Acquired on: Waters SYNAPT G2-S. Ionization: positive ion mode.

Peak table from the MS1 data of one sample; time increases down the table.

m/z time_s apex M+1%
790.554 743 9.4e2 -
641.548 745 7.6e2 -
840.569 745 7.5e2 -
421.232 746 6.8e2 -
400.254 746 7.1e2 -
912.573 746 6.1e2 -
149.024 746 1.5e3 -
622.335 746 6.0e2 -
335.125 747 2.2e3 -
1043.352 747 6.3e2 -
1034.389 747 8.8e2 -
365.276 748 7.7e2 -
229.084 749 6.4e2 -
656.573 749 1.0e3 47
911.549 751 6.9e2 -
790.558 752 7.0e2 -
766.530 752 6.9e2 -
332.331 752 5.7e3 27
283.263 752 7.6e2 -
1042.341 753 6.1e2 -
766.660 753 6.7e2 -
603.322 754 8.4e2 38
678.476 756 6.9e2 -
791.562 756 6.3e2 38
402.357 757 1.1e3 -
590.424 757 7.3e2 57
653.550 757 6.7e2 -
927.714 758 7.1e2 -
597.333 758 1.1e3 -
579.532 758 6.8e2 -
1042.350 758 6.8e2 -
634.451 758 6.0e2 -
766.662 758 8.4e2 -
911.552 758 8.2e2 -
272.257 758 6.5e2 -
347.315 761 7.6e2 -
653.544 761 6.4e2 -
502.372 761 7.5e2 38
280.097 761 9.5e2 -
606.552 762 1.2e3 -
427.305 762 6.4e2 -
546.399 762 6.2e2 -
365.277 764 7.1e2 -
493.388 764 6.8e2 -
413.291 765 6.5e2 -
911.731 765 6.3e2 -
603.534 765 5.5e3 -
790.557 765 1.2e3 -
911.560 765 1.4e3 -
812.539 765 6.3e2 -
575.503 765 6.0e2 -
391.341 766 1.4e3 -
285.334 766 3.5e3 -
606.557 766 9.0e2 -
771.612 766 7.9e2 -
284.331 768 1.6e4 -
341.092 768 5.9e2 -
413.323 768 6.5e2 -
812.549 768 6.4e2 -
579.321 769 1.0e3 36
766.653 769 9.9e2 -
814.557 769 7.8e2 -
551.336 769 7.5e2 -
372.347 769 7.5e2 -
928.720 769 6.3e2 -
286.337 769 6.3e2 -
457.350 771 6.2e2 -
229.086 772 8.7e2 -
791.561 772 7.3e2 -
452.394 772 5.9e2 -
929.735 772 7.2e2 -
631.568 772 8.4e2 -
435.368 772 7.1e2 -
925.693 773 6.2e2 -
360.366 774 6.1e2 -
653.548 775 7.7e2 -
496.421 775 1.1e3 -
641.555 775 1.2e3 -
771.610 776 6.3e2 -
928.715 776 5.9e2 -
929.747 776 6.6e2 -
909.716 776 6.2e2 78
604.538 778 2.3e3 -
465.356 778 6.4e2 -
606.555 778 1.1e3 -
280.099 778 6.2e2 -
575.504 778 8.2e2 -
229.086 779 9.1e2 -
546.399 780 7.0e2 -
133.065 780 6.1e2 -
584.476 781 8.1e2 -
540.446 781 7.5e2 -
584.470 781 6.5e2 -
602.586 781 5.8e2 -
927.723 781 1.1e3 -
911.730 781 9.4e2 -
909.714 781 6.2e2 -
597.333 782 9.4e2 28
467.373 782 7.3e2 -
644.494 782 6.4e2 -
546.406 782 6.0e2 -
642.553 782 6.7e2 49
933.550 782 6.4e2 -
688.521 782 6.4e2 -
600.468 783 6.6e2 -
441.298 783 5.9e2 -
403.320 784 7.7e2 -
814.556 786 7.5e2 -
1020.366 788 1.3e3 45
579.528 788 8.1e2 -
579.322 788 8.1e2 -
513.371 788 1.5e3 -
641.550 788 1.4e3 -
360.362 788 1.3e3 -
791.561 788 8.7e2 -
840.573 788 7.7e2 -
912.735 788 6.1e2 65
611.348 789 9.0e3 -
512.415 789 1.0e3 43
329.250 789 7.1e2 -
716.552 789 6.1e2 -
402.358 789 9.3e2 -
510.681 789 6.3e2 -
633.330 790 1.8e3 32
613.348 790 1.0e3 -
468.389 790 9.6e2 -
927.731 790 9.5e2 -
612.352 790 2.8e3 -
628.537 790 1.9e3 -
1021.362 790 7.6e2 -
251.047 790 1.1e3 -
424.362 790 7.1e2 -
933.547 790 6.8e2 57
767.656 790 8.4e2 -
943.700 790 8.0e2 -
928.722 790 7.3e2 -
591.496 790 6.3e2 -
556.441 791 8.7e2 -
283.263 791 8.9e2 -
1020.376 791 8.2e2 -
133.065 791 6.3e2 -
514.374 791 6.6e2 -
613.357 791 8.0e2 -
791.565 791 6.5e2 -
151.097 792 7.3e2 -
363.310 792 1.5e3 -
556.446 792 6.5e2 -
493.382 792 6.0e2 -
341.267 792 6.0e2 -
767.665 792 7.0e2 -
369.352 792 6.8e2 -
928.726 793 6.9e2 -
790.570 793 7.4e2 -
929.735 795 1.0e3 -
407.336 795 8.5e2 -
341.264 795 6.7e2 -
627.534 795 3.4e3 -
790.559 795 1.3e3 -
927.722 795 1.2e3 -
814.571 796 7.4e2 -
766.645 796 9.6e2 -
909.717 796 8.0e2 -
575.498 796 6.0e2 -
927.699 797 8.8e2 -
912.728 797 5.9e2 -
715.528 799 8.5e2 -
251.048 799 9.0e2 -
912.573 799 7.6e2 40
595.348 799 7.1e2 -
441.295 799 6.7e2 -
790.558 799 1.4e3 -
929.751 799 6.0e2 -
595.338 801 9.1e2 -
593.338 801 7.5e3 -
840.583 801 8.7e2 -
910.713 801 6.6e2 -
841.576 801 7.1e2 -
280.095 801 6.9e2 -
798.627 801 6.1e2 -
615.320 802 1.3e3 50
341.093 802 9.4e2 -
594.341 802 2.5e3 -
400.378 802 6.2e2 -
771.614 803 9.8e2 -
812.545 803 8.0e2 -
591.539 804 6.1e2 -
658.508 805 8.0e2 -
642.552 805 7.6e2 -
926.693 805 7.5e2 -
926.703 805 6.1e2 -
468.387 805 9.3e2 -
579.525 805 6.8e2 -
912.727 805 5.9e2 -
703.541 805 5.8e2 -
251.047 806 1.0e3 -
943.704 806 6.7e2 -
360.362 806 2.7e3 -
791.560 806 7.6e2 -
925.699 807 7.0e2 -
787.582 807 6.4e2 -
912.733 807 6.1e2 -
361.366 809 9.3e2 -
927.703 809 7.5e2 -
493.388 809 1.0e3 -
658.516 809 7.1e2 -
600.471 809 6.3e2 -
912.551 810 6.7e2 -
393.298 810 6.0e2 -
579.537 811 1.2e3 -
556.441 811 6.5e2 -
716.528 811 6.3e2 -
928.732 811 6.4e2 -
614.485 812 9.8e2 -
765.644 812 6.1e2 -
814.559 812 1.1e3 -
313.274 812 8.6e2 -
953.739 812 6.1e2 -
883.698 813 5.9e2 -
513.371 813 6.1e2 -
909.721 816 6.2e2 -
814.547 817 6.4e2 -
953.723 817 5.9e2 -
575.502 817 9.3e2 -
482.404 818 6.0e2 -
133.065 818 3.4e3 -
179.070 818 7.9e2 -
912.563 818 1.6e3 -
526.431 818 1.0e3 31
363.310 818 9.8e2 -
407.336 819 6.2e2 -
161.060 819 1.1e4 15
929.738 819 1.4e3 -
467.372 819 8.0e2 -
633.331 819 6.7e2 -
283.260 819 6.4e2 -
615.488 819 6.1e2 -
311.254 820 6.4e2 -
280.097 821 9.9e2 -
925.709 821 6.7e2 -
592.538 821 6.6e2 -
593.337 821 3.3e3 36
772.613 822 7.3e2 -
928.720 822 9.4e2 -
575.506 822 9.4e2 -
716.530 823 8.7e2 -
615.319 823 1.0e3 -
933.541 823 9.9e2 -
913.565 823 6.7e2 51
788.546 823 6.0e2 -
812.547 823 9.1e2 -
927.734 823 8.8e2 -
625.367 824 9.5e2 -
641.554 825 1.0e3 -
764.637 825 1.0e3 -
927.703 825 8.3e2 -
430.389 825 1.2e3 -
182.190 825 2.0e3 15
570.458 825 8.8e2 -
913.573 825 7.2e2 -
911.728 826 1.3e3 -
384.334 826 8.3e2 -
658.509 826 7.9e2 48
797.624 826 7.6e2 73
885.708 826 6.7e2 43
629.603 826 6.7e2 -
885.545 826 7.2e2 55
840.570 826 8.0e2 -
625.363 827 2.2e3 -
812.540 827 1.1e3 -
591.496 827 5.9e2 -
928.729 827 1.0e3 -
913.740 827 6.7e2 -
393.300 827 6.0e2 -
797.634 828 6.1e2 -
467.372 828 8.7e2 -
229.087 828 7.7e2 -
361.367 828 6.1e2 -
767.657 829 9.4e2 -
626.367 829 7.3e2 -
814.544 829 6.3e2 -
632.557 832 5.9e2 -
441.298 832 9.0e2 -
651.533 833 5.9e2 -
602.590 833 7.4e2 -
628.604 833 7.3e2 -
643.562 833 6.9e2 -
482.405 833 6.2e2 -
913.567 833 7.7e2 -
526.431 833 7.1e2 45
570.455 834 8.1e2 -
365.278 834 6.5e2 -
841.566 835 5.9e2 -
929.744 835 1.0e3 -
312.362 835 9.4e2 -
628.594 835 7.5e2 -
642.548 835 6.7e2 -
945.706 835 6.2e2 -
629.550 835 2.5e4 -
773.535 835 6.6e2 -
604.537 836 2.7e3 -
603.590 836 6.7e2 -
910.718 836 5.9e2 -
941.692 836 5.9e2 59
937.584 836 8.4e2 -
927.702 836 8.1e2 79
926.701 836 7.3e2 -
658.508 836 6.8e2 -
792.667 837 8.6e2 -
927.721 837 2.0e3 -
608.357 837 8.5e2 -
787.587 837 7.0e2 -
715.538 837 6.5e2 -
577.518 837 2.5e3 -
885.712 837 6.5e2 87
941.687 838 7.1e2 -
653.549 839 9.9e2 -
836.542 839 6.9e2 -
400.378 839 6.7e2 -
716.530 839 6.0e2 -
607.354 839 1.7e3 -
812.550 839 8.3e2 -
602.586 839 1.0e3 -
765.639 840 7.7e2 -
767.647 840 6.4e2 -
341.305 841 1.4e3 -
937.573 841 1.1e3 -
925.688 841 6.2e2 -
270.279 841 1.8e3 25
814.552 841 1.1e3 73
715.519 841 1.1e3 -
913.568 841 9.8e2 37
773.528 841 6.7e2 66
885.540 841 6.6e2 -
311.255 841 8.3e2 -
912.739 841 7.1e2 -
313.274 842 9.6e2 -
953.735 842 7.3e2 -
441.299 842 6.0e2 -
928.725 843 1.2e3 -
912.731 843 8.3e2 -
887.562 843 7.2e2 -
642.553 843 7.0e2 -
928.708 843 6.1e2 -
840.578 843 9.7e2 -
716.540 843 7.0e2 -
615.499 846 6.9e2 40
925.714 846 6.5e2 -
630.553 846 1.1e4 -
613.556 846 6.1e2 -
938.579 846 6.1e2 -
441.294 847 6.3e2 -
628.530 847 7.5e2 -
790.655 847 1.5e3 -
927.531 847 1.1e3 -
628.602 847 1.1e3 -
928.725 848 1.2e3 -
909.712 848 1.2e3 -
764.638 848 1.2e3 -
912.739 848 7.1e2 -
685.517 848 6.2e2 -
767.657 848 1.3e3 -
791.570 848 9.4e2 -
285.334 848 8.5e2 -
813.542 848 8.5e2 -
927.701 848 8.3e2 -
589.482 848 6.8e2 -
935.729 848 6.3e2 -
656.569 848 2.8e3 -
602.586 848 1.0e3 -
301.211 848 1.0e3 -
925.702 848 9.5e2 -
885.720 848 6.2e2 -
653.542 849 7.9e2 -
365.277 849 6.1e2 -
926.716 849 6.0e2 -
812.541 850 1.3e3 -
715.526 850 1.4e3 54
771.609 850 1.6e3 -
606.553 851 2.3e3 -
369.351 851 8.9e2 -
467.372 851 8.9e2 -
632.561 851 8.1e2 -
295.194 851 7.0e2 -
642.552 851 6.6e2 -
577.518 851 2.9e3 -
911.735 851 1.2e3 -
767.658 851 1.2e3 -
441.297 851 9.7e2 -
657.572 851 9.1e2 -
927.524 851 7.9e2 -
268.264 851 6.0e2 -
579.533 851 1.5e3 -
792.669 851 1.1e3 -
772.611 851 8.9e2 -
797.624 851 8.5e2 -
953.729 851 6.4e2 -
814.544 851 6.0e2 -
631.557 852 3.4e3 -
926.696 852 8.9e2 -
885.707 852 5.9e2 -
